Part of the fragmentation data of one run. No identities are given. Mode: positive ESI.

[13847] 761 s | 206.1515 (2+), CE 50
(206.1517 1.000)
(141.3095 0.236)
(130.3660 0.263)
(74.4840 0.300)
(68.9642 0.304)
(58.0651 0.580)

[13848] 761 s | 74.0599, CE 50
(74.0604 0.075)
(46.0651 1.000)

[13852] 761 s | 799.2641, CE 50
(466.8599 0.402)
(366.2401 0.434)
(110.0713 1.000)
(84.0808 0.768)

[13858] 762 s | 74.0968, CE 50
(74.0964 1.000)
(46.0651 0.107)

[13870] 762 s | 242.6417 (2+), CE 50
(333.9688 0.646)
(292.2349 0.612)
(211.9781 0.658)
(191.8702 0.664)
(168.0404 0.665)
(90.9120 0.601)
(90.3523 0.677)
(84.0808 1.000)
(73.5913 0.616)
(66.5266 0.633)
(65.5171 0.601)
(58.0653 0.711)

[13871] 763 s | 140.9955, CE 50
(100.0792 1.000)
(70.0657 0.958)
(44.6065 0.827)

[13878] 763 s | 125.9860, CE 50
(108.0444 1.000)
(64.8943 0.328)
(54.9286 0.325)

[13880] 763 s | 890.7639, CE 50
(883.2607 0.757)
(883.0272 1.000)
(820.4716 0.997)
(804.6739 0.757)
(573.7229 0.869)

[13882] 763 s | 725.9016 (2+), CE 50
(189.7856 0.999)
(173.5554 1.000)

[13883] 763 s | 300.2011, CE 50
(296.0924 0.763)
(293.0122 0.760)
(236.8116 0.794)
(222.2640 0.779)
(215.2480 0.743)
(201.0791 0.918)
(187.9536 0.657)
(177.2060 0.715)
(168.1982 0.869)
(140.1419 0.844)
(133.1450 0.789)
(130.1280 0.665)
(129.1665 0.663)
(107.0053 0.792)
(106.8507 0.663)
(104.9058 0.804)
(101.0556 0.753)
(89.0594 1.000)
(89.0487 0.688)
(79.9835 0.906)
(71.0343 0.691)
(50.9487 0.668)

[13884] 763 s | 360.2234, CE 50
(129.1019 1.000)
(126.9452 0.589)
(91.0536 0.764)
(84.0810 0.873)

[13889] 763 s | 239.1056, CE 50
(239.1065 0.927)
(133.0858 0.336)
(97.4465 0.385)
(89.0596 1.000)
(86.1701 0.453)
(79.1169 0.427)

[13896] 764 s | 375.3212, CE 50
(237.9492 1.000)
(208.5477 0.871)
(88.5198 0.892)
(88.1945 0.945)

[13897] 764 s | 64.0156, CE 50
(61.4864 0.946)
(47.2650 0.884)
(47.1811 1.000)

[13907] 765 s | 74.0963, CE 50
(74.0964 1.000)
(46.0651 0.109)

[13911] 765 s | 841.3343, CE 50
(1153.6398 0.807)
(841.5608 1.000)

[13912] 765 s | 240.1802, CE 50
(181.7151 0.826)
(91.2010 0.679)
(85.1072 1.000)
(80.9634 0.892)

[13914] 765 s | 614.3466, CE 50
(86.0964 0.517)
(84.0808 1.000)
(72.0808 0.542)
(70.0650 0.881)

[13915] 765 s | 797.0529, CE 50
(770.5609 0.791)
(717.2767 0.874)
(693.3851 0.805)
(682.1683 0.937)
(646.6749 0.744)
(619.1904 0.839)
(593.2940 0.847)
(544.5213 0.811)
(541.2928 0.806)
(535.1655 0.822)
(462.1446 1.000)
(461.4394 0.849)

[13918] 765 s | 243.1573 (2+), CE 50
(248.5086 0.894)
(205.2538 0.905)
(158.8777 1.000)
(67.3938 0.858)

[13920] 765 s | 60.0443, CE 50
(60.0444 1.000)
(57.6261 0.011)
(51.3488 0.010)
(49.9832 0.010)
(47.1906 0.011)
(43.0178 0.392)
(42.0337 0.018)

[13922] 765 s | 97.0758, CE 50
(97.0760 1.000)

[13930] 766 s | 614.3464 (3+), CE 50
(685.2491 1.000)
(303.8753 0.896)
(264.6500 0.898)
(225.8555 0.864)

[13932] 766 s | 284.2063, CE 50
(158.5185 0.931)
(155.8295 0.920)
(116.9296 1.000)
(103.6831 0.898)
(54.6168 0.973)

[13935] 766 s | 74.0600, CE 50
(74.0604 0.064)
(46.0651 1.000)

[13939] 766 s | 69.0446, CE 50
(69.0448 1.000)
(56.7740 0.102)
(56.3351 0.105)

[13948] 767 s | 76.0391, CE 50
(61.5044 1.000)
(55.6380 0.992)
(40.7002 0.924)

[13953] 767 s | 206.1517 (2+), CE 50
(290.9083 0.332)
(244.9864 0.377)
(206.1532 1.000)
(175.1946 0.307)
(94.6792 0.307)
(88.2382 0.321)
(84.0807 0.424)
(83.5262 0.376)
(58.3207 0.358)
(58.0655 0.370)
(50.3294 0.316)

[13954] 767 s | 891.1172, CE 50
(654.3539 1.000)

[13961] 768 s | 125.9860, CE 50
(108.0446 1.000)
(101.7423 0.314)
(66.6361 0.341)
(44.6781 0.301)

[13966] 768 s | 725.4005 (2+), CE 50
(1079.5842 1.000)
(209.5505 0.820)
(170.7289 0.973)
(168.9247 0.829)

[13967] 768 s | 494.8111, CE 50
(406.9247 0.475)
(228.4290 1.000)
(73.6343 0.428)
(73.5524 0.507)
(70.3338 0.436)

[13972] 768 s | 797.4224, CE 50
(764.1324 1.000)

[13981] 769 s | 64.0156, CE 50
(50.8477 1.000)

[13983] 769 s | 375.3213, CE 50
(291.0352 1.000)
(173.9264 0.908)
(74.4773 0.866)
(54.4206 0.917)

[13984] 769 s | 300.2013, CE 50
(135.8073 0.938)
(115.4411 0.906)
(88.0304 1.000)
(83.1673 0.855)
(68.6436 0.668)
(65.3988 0.789)
(59.6163 0.818)
(58.8925 0.760)

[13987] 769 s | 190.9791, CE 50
(132.1023 1.000)
(126.7328 0.941)
(92.2321 0.944)
(46.7417 0.972)

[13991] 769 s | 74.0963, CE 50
(74.0964 1.000)
(46.0650 0.101)

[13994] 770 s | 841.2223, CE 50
(812.4423 1.000)
(655.3708 0.754)
(654.3598 0.855)

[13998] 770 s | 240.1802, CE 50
(230.8014 0.863)
(198.7975 0.793)
(89.0595 0.846)
(54.0481 1.000)

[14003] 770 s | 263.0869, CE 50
(238.5276 1.000)
(97.7711 0.984)
(94.9521 0.850)

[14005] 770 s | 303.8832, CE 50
(285.7041 0.039)
(212.2382 0.163)
(91.0542 1.000)
(58.0651 0.382)

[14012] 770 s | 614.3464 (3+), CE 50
(1059.8851 0.927)
(883.8640 0.884)
(452.4484 0.991)
(353.2617 1.000)
(314.0013 0.934)
(286.3249 0.787)

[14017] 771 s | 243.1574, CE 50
(190.8571 0.527)
(84.0806 0.887)
(83.8854 0.602)
(70.0652 1.000)

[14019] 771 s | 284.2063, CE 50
(227.7015 1.000)
(91.1311 0.901)

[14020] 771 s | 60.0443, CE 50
(60.0443 1.000)
(51.9622 0.009)
(43.0178 0.349)
(42.0338 0.014)

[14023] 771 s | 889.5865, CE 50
(481.1879 0.421)
(463.0069 0.450)
(397.0298 0.424)
(368.0898 0.424)
(322.9443 0.439)
(189.0197 0.430)
(110.0718 1.000)

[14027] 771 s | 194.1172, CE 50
(194.1177 0.596)
(135.0440 1.000)
(107.0492 0.250)
(58.0650 0.199)

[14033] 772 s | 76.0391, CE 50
(63.3508 0.896)
(56.3089 0.905)
(53.9594 0.845)
(46.5242 0.954)
(46.4910 1.000)
(44.1396 0.949)

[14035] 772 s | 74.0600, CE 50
(74.0603 0.066)
(46.0651 1.000)

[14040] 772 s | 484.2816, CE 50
(333.2159 0.253)
(106.1115 0.342)
(102.9536 0.310)
(72.0809 1.000)

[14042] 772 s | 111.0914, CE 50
(111.0916 1.000)
(70.0651 0.184)

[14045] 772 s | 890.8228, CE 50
(768.4571 0.999)
(749.4404 1.000)
(654.3661 0.943)
(652.7391 0.854)
(505.2703 0.944)

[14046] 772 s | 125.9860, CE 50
(108.0445 1.000)
(84.9599 0.556)
(70.0295 0.295)

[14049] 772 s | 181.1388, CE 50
(181.1390 0.146)
(122.1355 0.123)
(121.0876 0.233)
(74.0786 1.000)
(61.0590 0.429)

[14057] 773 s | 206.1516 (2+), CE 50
(206.1522 1.000)
(84.0810 0.635)
(76.2904 0.445)
(69.9443 0.475)
(62.0574 0.423)
(58.0650 0.511)
(51.7561 0.484)

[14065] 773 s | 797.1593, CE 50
(447.6882 1.000)

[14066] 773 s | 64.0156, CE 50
(61.6284 0.796)
(61.6248 0.840)
(58.6453 0.788)
(57.7836 0.879)
(57.5583 0.992)
(56.7291 0.802)
(54.8501 0.801)
(51.8694 0.816)
(51.4110 0.789)
(50.6075 0.838)
(48.9898 0.984)
(46.8256 0.855)
(45.9595 0.713)
(45.6396 0.796)
(45.1872 1.000)
(43.7410 0.879)
(41.9199 0.736)

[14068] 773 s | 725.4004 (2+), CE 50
(1435.9493 0.791)
(1066.7375 0.854)
(1014.9457 1.000)
(979.7512 0.916)
(934.3218 0.988)
(764.9958 0.924)
(752.7559 0.807)
(723.5931 0.769)
(507.6388 0.761)
(405.7990 0.838)
(349.3572 0.771)
(279.4843 0.869)
(240.7832 0.809)
(231.9890 0.759)
(228.4210 0.814)
(224.5827 0.842)
(214.5615 0.891)
(194.4523 0.781)
(169.3525 0.834)
(159.0868 0.804)
(156.6626 0.781)
(151.3239 0.811)

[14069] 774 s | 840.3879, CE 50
(248.7207 0.363)
(115.3881 0.344)
(111.4018 0.321)
(110.0717 1.000)
(109.7741 0.355)

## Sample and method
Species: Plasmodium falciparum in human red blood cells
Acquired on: Thermo Orbitrap Exploris 240
Strain: PfD7-GFP
Time: 8 h
Health: infected
Treatment: vehicle (DMSO)
Material: red blood cells
Run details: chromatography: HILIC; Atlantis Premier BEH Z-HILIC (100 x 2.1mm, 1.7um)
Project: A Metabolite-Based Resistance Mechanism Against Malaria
